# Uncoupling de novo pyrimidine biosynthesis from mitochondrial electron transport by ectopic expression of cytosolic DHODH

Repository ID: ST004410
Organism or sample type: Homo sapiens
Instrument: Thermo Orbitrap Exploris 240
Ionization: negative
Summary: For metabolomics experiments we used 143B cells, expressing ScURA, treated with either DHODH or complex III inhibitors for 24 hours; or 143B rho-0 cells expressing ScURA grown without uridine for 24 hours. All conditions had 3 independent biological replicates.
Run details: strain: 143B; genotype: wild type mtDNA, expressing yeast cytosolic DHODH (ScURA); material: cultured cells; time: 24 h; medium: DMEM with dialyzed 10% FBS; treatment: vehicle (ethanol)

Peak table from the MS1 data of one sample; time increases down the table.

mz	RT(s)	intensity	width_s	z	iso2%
157.087	1294	1.7e5	9	-	-
281.249	1294	1.6e5	6	-	-
60.009	1297	2.6e5	36	-	-
61.003	1298	2.7e5	23	-	-
244.906	1301	1.7e5	16	-	-
166.994	1303	1.4e5	17	-	-
60.986	1305	5.6e5	6	-	-
269.249	1307	2.3e5	9	-	-
140.978	1308	2.1e5	20	-	-
400.867	1308	1.8e5	13	-	-
377.982	1308	1.5e5	16	-	-
185.118	1309	2.1e5	12	-	-
294.904	1309	1.8e5	11	-	-
226.865	1310	4.4e5	16	-	-
162.960	1310	3.7e5	17	-	-
143.071	1310	1.5e5	8	-	-
89.043	1313	1.7e5	7	-	-
61.004	1314	3.3e5	14	-	-
85.030	1314	1.8e5	10	-	-
285.271	1316	1.8e5	5	-	-
143.108	1318	1.6e5	9	-	-
204.913	1319	1.1e5	8	-	-
281.249	1321	2.2e5	9	-	-
101.024	1322	2.3e5	24	-	-
71.014	1322	1.8e5	21	-	-
311.169	1322	1.7e5	10	-	-
87.009	1323	2.2e5	16	-	-
185.155	1323	1.6e5	8	-	-
310.878	1324	1.1e5	9	-	-
60.986	1325	7.3e5	10	-	-
253.217	1325	2.4e5	52	-	-
297.244	1327	2.7e5	5	-	-
115.076	1327	1.8e5	11	-	-
140.978	1331	2.3e5	8	-	-
157.087	1333	1.8e5	9	-	-
162.960	1334	3.8e5	5	-	-
290.029	1334	2.4e5	11	-	-
117.019	1335	2.9e5	22	-	-
299.026	1335	2.0e5	4	-	-
255.237	1336	2.2e5	5	-	-
206.950	1336	2.0e5	26	-	-
204.913	1337	1.2e5	11	-	-
102.064	1338	2.5e5	9	-	-
199.000	1340	2.1e5	43	-	-
143.108	1340	1.5e5	12	-	-
89.043	1340	2.7e5	12	-	-
325.184	1343	2.1e5	7	-	-
281.249	1343	1.8e5	34	-	-
224.166	1344	1.2e5	8	-	-
290.029	1345	2.0e5	10	-	-
185.118	1345	1.8e5	16	-	-
204.913	1347	2.1e5	6	-	-
80.012	1347	1.5e5	9	-	-
115.076	1347	1.4e5	15	-	-
85.030	1349	2.7e5	25	-	-
178.903	1349	2.1e5	12	-	-
87.009	1349	1.6e5	15	-	-
61.000	1350	9.0e5	4	-	-
140.978	1350	2.0e5	15	-	-
169.098	1351	2.3e5	17	-	-
162.982	1351	1.8e5	19	-	-
226.864	1356	4.2e5	14	-	-
325.184	1356	2.5e5	17	-	-
89.043	1358	1.6e5	15	-	-
237.134	1359	1.9e5	7	-	-
334.896	1360	2.3e5	14	-	-
253.217	1363	2.2e5	10	-	-
281.161	1363	1.7e5	10	-	-
60.991	1364	6.9e5	7	-	-
61.000	1364	5.9e5	9	-	-
60.987	1364	5.5e5	14	-	-
131.071	1364	1.6e5	9	-	-
60.986	1365	6.1e5	11	-	-
199.134	1365	1.2e5	8	-	-
226.862	1366	5.3e5	27	-	-
115.076	1366	1.8e5	8	-	-
114.020	1366	1.6e5	9	-	-
299.027	1366	1.4e5	10	-	-
290.029	1367	1.8e5	10	-	-
101.024	1368	2.2e5	27	-	-
143.071	1368	1.7e5	8	-	-
140.978	1368	1.3e5	7	-	-
178.903	1369	2.1e5	11	-	-
60.999	1371	6.1e5	8	-	-
226.865	1372	3.3e5	5	-	-
61.999	1373	2.1e5	15	-	-
